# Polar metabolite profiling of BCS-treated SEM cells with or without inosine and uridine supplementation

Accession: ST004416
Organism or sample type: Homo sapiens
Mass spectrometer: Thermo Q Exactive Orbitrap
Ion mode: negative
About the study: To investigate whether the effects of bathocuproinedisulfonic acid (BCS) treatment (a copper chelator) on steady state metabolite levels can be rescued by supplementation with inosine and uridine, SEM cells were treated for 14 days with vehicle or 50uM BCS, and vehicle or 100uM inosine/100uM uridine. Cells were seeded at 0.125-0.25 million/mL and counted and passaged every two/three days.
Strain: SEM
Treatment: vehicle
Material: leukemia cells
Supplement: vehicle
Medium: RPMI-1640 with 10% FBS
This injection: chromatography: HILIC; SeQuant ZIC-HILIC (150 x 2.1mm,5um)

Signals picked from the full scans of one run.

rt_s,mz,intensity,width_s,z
403,345.027,1.1e5,10,-
403,144.008,8.7e4,15,-
404,173.083,8.1e5,10,-
404,401.057,6.7e5,28,-
404,249.062,3.1e5,21,-
404,331.067,2.9e5,22,-
404,389.053,2.0e5,22,-
404,375.038,9.5e4,17,-
404,140.037,7.8e4,10,-
405,293.175,4.3e5,71,-
405,325.998,2.6e5,12,-
405,187.026,2.5e5,22,-
405,291.008,1.5e5,19,-
405,377.072,1.4e5,20,-
405,292.067,9.2e4,8,-
406,87.009,1.6e6,15,-
406,287.052,6.7e5,14,-
406,71.014,5.4e5,13,-
406,228.993,4.7e5,14,-
406,467.085,2.7e5,19,-
406,131.019,2.3e5,31,-
406,808.121,1.5e5,16,-
406,96.977,1.4e5,17,-
406,251.997,1.2e5,16,-
406,249.025,1.1e5,9,-
406,379.052,6.7e4,13,-
407,88.004,1.2e6,13,-
407,226.997,1.2e6,20,-
407,249.042,5.1e5,36,-
407,413.074,5.1e5,9,-
407,208.986,2.7e5,41,-
407,245.030,2.6e5,24,-
407,410.075,2.0e5,8,-
407,394.755,1.9e5,8,-
407,407.063,1.4e5,19,-
407,129.057,8.7e4,17,-
407,397.079,8.6e4,10,-
407,74.025,8.2e4,20,-
407,541.085,7.9e4,7,-
408,395.063,1.7e6,9,1
408,145.015,1.4e6,8,-
408,465.105,2.3e5,9,-
408,393.048,2.2e5,15,-
408,155.001,2.0e5,7,-
408,323.078,1.9e5,12,-
408,412.077,1.8e5,5,-
408,391.088,1.7e5,28,-
408,509.095,1.5e5,7,-
408,389.073,1.3e5,15,-
408,393.067,8.7e4,8,-
408,226.013,7.8e4,9,-
410,167.022,5.7e5,14,-
410,378.048,4.2e5,14,-
410,394.067,4.2e5,9,-
410,399.095,3.0e5,7,-
410,364.057,2.6e5,10,-
410,86.025,2.0e5,43,-
410,409.079,1.8e5,17,-
410,448.077,1.5e5,20,-
410,154.982,1.1e5,15,-
410,435.095,1.1e5,5,-
411,353.053,1.4e6,61,-
411,75.009,8.0e5,8,-
411,449.074,5.0e5,28,-
411,405.084,4.5e5,17,-
411,201.052,4.5e5,19,-
411,352.057,4.3e5,13,-
411,433.079,4.3e5,23,-
411,321.063,2.3e5,10,-
411,351.074,2.2e5,13,-
411,267.072,1.9e5,8,-
411,421.079,1.3e5,14,-
411,276.041,1.2e5,9,-
411,395.178,1.2e5,5,-
411,171.104,8.7e4,6,-
412,365.053,1.1e6,13,1
412,366.073,8.4e5,12,-
412,369.084,4.8e5,9,-
412,277.037,3.9e5,16,-
412,641.017,2.9e5,13,-
412,404.087,1.3e5,13,-
413,71.014,6.1e5,7,-
413,383.064,2.5e5,12,-
413,101.004,2.1e5,15,-
413,248.046,1.5e5,17,-
413,239.004,1.4e5,7,-
413,333.063,9.0e4,12,-
414,338.077,8.4e5,12,-
414,245.971,3.3e5,10,-
414,122.026,2.3e5,54,-
414,354.057,2.1e5,13,-
414,846.591,1.3e5,19,-
414,494.083,9.9e4,9,-
415,134.866,7.6e4,10,-
417,157.013,3.9e5,19,-
417,132.869,1.5e5,24,-
418,163.017,1.0e6,12,-
418,101.005,4.4e5,14,-
418,315.033,2.1e5,9,-
419,316.990,1.4e6,15,1
419,135.072,6.0e5,14,-
419,135.038,5.9e5,12,-
419,477.069,5.0e5,38,-
419,373.062,4.1e5,21,-
419,103.007,3.1e5,14,-
419,106.997,2.5e5,15,-
419,76.763,1.6e5,20,-
419,397.007,1.5e5,44,-
419,322.980,1.5e5,13,-
419,403.555,1.3e5,24,-
420,89.024,1.5e6,41,-
420,87.009,1.4e6,7,-
420,117.021,1.2e6,31,-
420,487.039,8.1e5,12,-
420,339.200,7.8e5,66,-
420,313.023,7.3e5,14,-
420,211.002,5.2e5,12,-
420,162.972,4.9e5,19,-
420,307.066,4.8e5,22,-
420,297.153,3.5e5,75,-
420,394.008,2.9e5,20,-
420,325.058,2.9e5,19,-
420,351.054,2.3e5,10,-
420,102.977,1.9e5,10,-
420,264.061,1.9e5,19,-
420,203.037,1.9e5,27,-
420,102.028,1.4e5,21,-
421,299.062,8.8e5,12,1
421,329.072,4.0e5,12,-
421,418.995,3.9e5,15,-
421,271.067,3.4e5,8,-
421,247.027,2.3e5,17,-
421,365.013,1.9e5,13,-
421,363.093,1.6e5,29,-
421,279.072,1.4e5,39,-
421,425.093,1.4e5,10,-
422,281.057,1.1e6,16,-
422,291.053,9.2e5,23,-
422,446.990,4.6e5,15,-
422,558.998,2.6e5,16,-
422,376.049,2.6e5,23,-
422,312.172,2.4e5,36,-
422,185.008,2.3e5,17,-
422,338.051,2.2e5,25,-
422,352.069,1.8e5,35,-
422,395.044,1.8e5,29,-
422,379.088,1.7e5,58,-
423,263.058,1.7e6,21,-
423,135.026,9.8e5,20,-
423,515.034,5.6e5,13,-
423,335.026,3.7e5,14,-
423,135.022,3.6e5,15,-
423,262.061,3.5e5,9,-
423,459.044,3.3e5,12,-
423,335.070,1.8e5,17,-
423,207.052,1.5e5,10,-
423,161.027,1.3e5,38,-
425,163.081,6.2e5,20,-
425,370.016,2.4e5,17,-
425,205.160,2.0e5,29,-
425,247.063,1.7e5,13,-
425,85.008,1.6e5,22,-
425,127.022,1.6e5,14,-
425,175.015,1.6e5,29,-
425,354.067,1.5e5,10,-
425,147.034,1.5e5,10,-
425,100.008,1.3e5,15,-
426,790.941,1.1e6,5,-
426,380.064,5.4e5,5,-
426,85.010,2.9e5,23,-
426,377.034,2.5e5,30,-
426,179.057,2.5e5,22,-
426,351.002,2.4e5,16,-
426,145.032,2.2e5,20,-
426,103.032,2.1e5,16,-
426,336.327,1.9e5,37,-
426,307.189,1.6e5,15,-
426,184.962,1.3e5,7,-
427,356.055,5.0e5,27,-
427,290.056,2.9e5,15,-
427,543.028,2.4e5,10,-
427,98.025,2.3e5,50,-
427,231.032,2.0e5,9,-
427,353.036,1.8e5,15,-
427,91.022,1.6e5,34,-
428,135.027,5.0e5,13,-
428,331.067,2.2e5,14,-
429,80.965,9.7e5,67,-
429,181.073,5.7e5,20,-
429,163.036,4.0e5,12,-
429,141.020,2.4e5,13,-
429,163.082,2.3e5,15,-
429,334.881,1.6e5,22,-
429,154.982,1.4e5,21,-
429,126.021,1.3e5,24,-
429,190.095,1.0e5,13,-
429,74.025,8.5e4,9,-
430,189.041,1.1e6,24,-
430,88.040,8.3e5,28,-
430,112.989,7.3e5,14,-
430,433.079,2.7e5,31,-
430,83.762,1.4e5,29,-
430,353.089,1.4e5,12,-
430,183.031,1.2e5,16,-
430,87.045,9.2e4,15,-
430,156.003,8.9e4,16,-
432,185.010,2.2e5,14,-
432,95.980,1.8e5,32,-
432,112.005,1.3e5,28,-
432,436.078,1.2e5,13,-
432,101.061,1.1e5,7,-
432,148.995,9.6e4,16,-
432,215.020,8.6e4,10,-
433,362.053,4.8e5,32,-
433,391.068,2.9e5,31,-
433,81.046,1.6e5,58,-
433,123.010,1.5e5,27,-
433,100.986,1.4e5,25,-
433,199.171,1.4e5,14,-
433,287.040,1.4e5,21,-
433,163.013,1.3e5,12,-
434,128.984,3.2e5,27,-
434,165.020,1.9e5,9,-
434,143.109,1.4e5,16,-
434,318.063,1.2e5,22,-
434,276.041,9.6e4,13,-
435,71.014,9.9e5,17,-
435,361.057,1.8e5,30,-
435,479.084,1.3e5,7,-
435,171.140,1.3e5,13,-
435,170.011,1.1e5,15,-
435,137.026,9.0e4,19,-
436,160.026,4.0e5,23,-
436,295.885,3.9e5,9,-
436,350.053,2.5e5,21,-
436,346.058,1.7e5,14,-
436,334.036,1.4e5,10,-
436,170.995,1.3e5,16,-
436,315.057,1.3e5,9,-
436,330.021,1.3e5,14,-
436,96.977,1.3e5,17,-
436,219.176,7.8e4,6,-
437,281.051,1.0e6,30,-
437,396.970,6.7e5,12,-
437,189.022,3.0e5,34,-
437,297.882,2.4e5,14,-
437,266.998,1.6e5,16,-
437,193.008,1.3e5,14,-
437,188.026,1.2e5,10,-
437,118.016,1.2e5,24,-
437,84.009,1.1e5,17,-
437,422.995,9.9e4,10,-
437,848.607,9.8e4,13,-
439,343.052,5.8e5,16,1
439,373.077,2.7e5,24,-
439,123.903,2.4e5,35,-
439,114.021,2.2e5,27,-
439,116.984,2.0e5,28,-
439,395.007,1.8e5,14,-
439,101.005,1.7e5,8,-
439,275.002,1.4e5,19,-
439,115.041,1.4e5,20,-
439,261.980,1.2e5,10,-
439,125.901,8.9e4,19,-
440,112.989,9.3e5,9,-
440,322.047,4.0e5,15,-
440,331.028,3.0e5,13,-
440,326.188,2.7e5,16,-
440,141.020,1.7e5,20,-
440,324.046,1.5e5,14,-
440,405.068,1.4e5,14,-
440,457.189,1.4e5,9,-
440,297.022,9.8e4,10,-
441,350.041,6.6e5,22,-
441,198.987,1.5e5,10,-
441,471.205,1.3e5,9,-
441,358.039,1.2e5,8,-
441,497.023,1.2e5,13,-
441,216.052,1.2e5,17,-
442,71.014,1.4e6,6,-
442,333.027,4.0e5,22,-
442,100.040,3.0e5,32,-
442,144.997,2.1e5,12,-
442,439.089,1.8e5,16,-
442,227.202,1.6e5,28,-
442,136.041,1.5e5,24,-
442,82.030,1.2e5,51,-
442,230.980,1.1e5,12,-
442,304.067,7.8e4,9,-
443,317.032,1.7e6,22,-
443,380.051,6.5e5,28,-
443,375.998,4.6e5,18,-
443,316.036,4.6e5,15,-
443,76.970,3.1e5,23,-
443,305.032,2.7e5,22,-
443,169.009,1.6e5,21,-
443,389.054,1.6e5,10,-
443,313.017,1.6e5,13,-
443,332.031,1.6e5,20,-
443,364.056,1.5e5,12,-
444,323.043,1.4e6,16,-
444,152.037,1.2e5,8,-
444,101.005,8.3e4,7,-
445,439.148,5.8e5,14,1
445,318.096,4.9e5,13,-
445,348.046,2.6e5,15,-
445,197.023,2.3e5,14,-
445,363.074,1.5e5,23,-
445,74.025,6.7e4,7,-
447,112.989,7.4e5,10,-
447,145.004,6.0e5,7,-
447,437.074,3.9e5,25,-
447,378.048,3.1e5,34,-
447,397.043,2.3e5,18,-
447,318.035,2.2e5,18,-
447,459.058,2.0e5,14,-
447,238.979,1.6e5,16,-
447,167.989,1.3e5,24,-
447,363.093,1.3e5,24,-
447,217.016,1.1e5,12,-
447,159.068,1.1e5,19,-
447,144.831,7.7e4,7,-
448,289.037,1.3e6,22,1
448,171.007,7.9e5,16,-
448,346.046,4.7e5,18,-
448,202.974,3.5e5,14,-
448,421.043,2.6e5,20,-
448,354.057,2.1e5,9,-
448,377.052,2.1e5,24,-
448,131.025,1.3e5,20,-
448,440.085,9.9e4,17,-
448,423.040,8.3e4,12,-
449,288.041,3.8e5,21,-
449,305.015,3.3e5,18,-
449,214.986,1.5e5,23,-
450,256.095,2.2e5,13,-
450,546.957,2.1e5,13,-
450,423.058,1.6e5,8,-
450,540.986,1.4e5,8,-
450,323.078,1.3e5,8,-
450,425.074,1.2e5,16,-
450,267.072,1.2e5,16,-
451,130.052,1.3e6,18,-
451,379.032,8.8e5,18,-
451,344.031,5.8e5,20,-
451,393.048,5.6e5,21,-
451,158.994,4.3e5,25,-
451,361.022,3.3e5,13,-
451,378.036,3.0e5,10,-
451,408.046,2.6e5,22,-
451,402.117,2.4e5,14,-
451,351.074,2.1e5,17,-
451,419.064,1.9e5,15,-
451,204.970,1.7e5,10,-
452,116.008,6.7e5,9,-
452,308.099,4.9e5,15,-
452,144.996,4.4e5,22,-
452,427.053,2.1e5,10,-
452,479.084,1.5e5,10,-
452,264.072,1.1e5,12,-
454,199.806,1.1e6,6,-
454,160.843,1.0e6,7,-
454,162.840,9.6e5,5,-
454,380.064,8.9e5,7,-
454,276.987,5.0e5,7,-
454,299.021,2.5e5,16,-
454,570.998,2.4e5,8,-
454,467.084,2.3e5,21,-
454,183.013,2.2e5,10,-
455,145.061,1.5e6,21,-
455,409.043,1.0e6,20,-
455,664.118,8.0e5,14,1
455,145.005,7.3e5,13,-
455,523.074,1.6e5,10,-
456,147.022,7.1e5,20,-
456,136.864,3.1e5,48,-
456,222.992,3.1e5,28,-
456,144.183,1.9e5,9,-
456,406.043,1.8e5,14,-
457,242.080,1.4e6,18,-
457,214.013,2.1e5,10,-
457,145.855,2.0e5,9,-
458,292.072,1.6e6,17,-
458,329.032,8.1e5,11,-
458,294.069,5.8e5,18,-
458,395.064,4.2e5,14,-
458,207.051,2.1e5,20,-
458,232.984,1.7e5,12,-
459,247.046,9.1e5,30,-
459,319.031,7.2e5,20,-
459,217.036,6.7e5,10,-
459,92.928,6.5e5,18,-
459,86.001,5.2e5,14,-
459,231.062,5.1e5,10,-
459,272.089,4.9e5,35,-
459,371.047,3.6e5,23,-
459,198.983,3.3e5,16,-
459,328.036,3.1e5,6,-
459,390.048,2.5e5,22,-
459,115.001,2.1e5,11,-
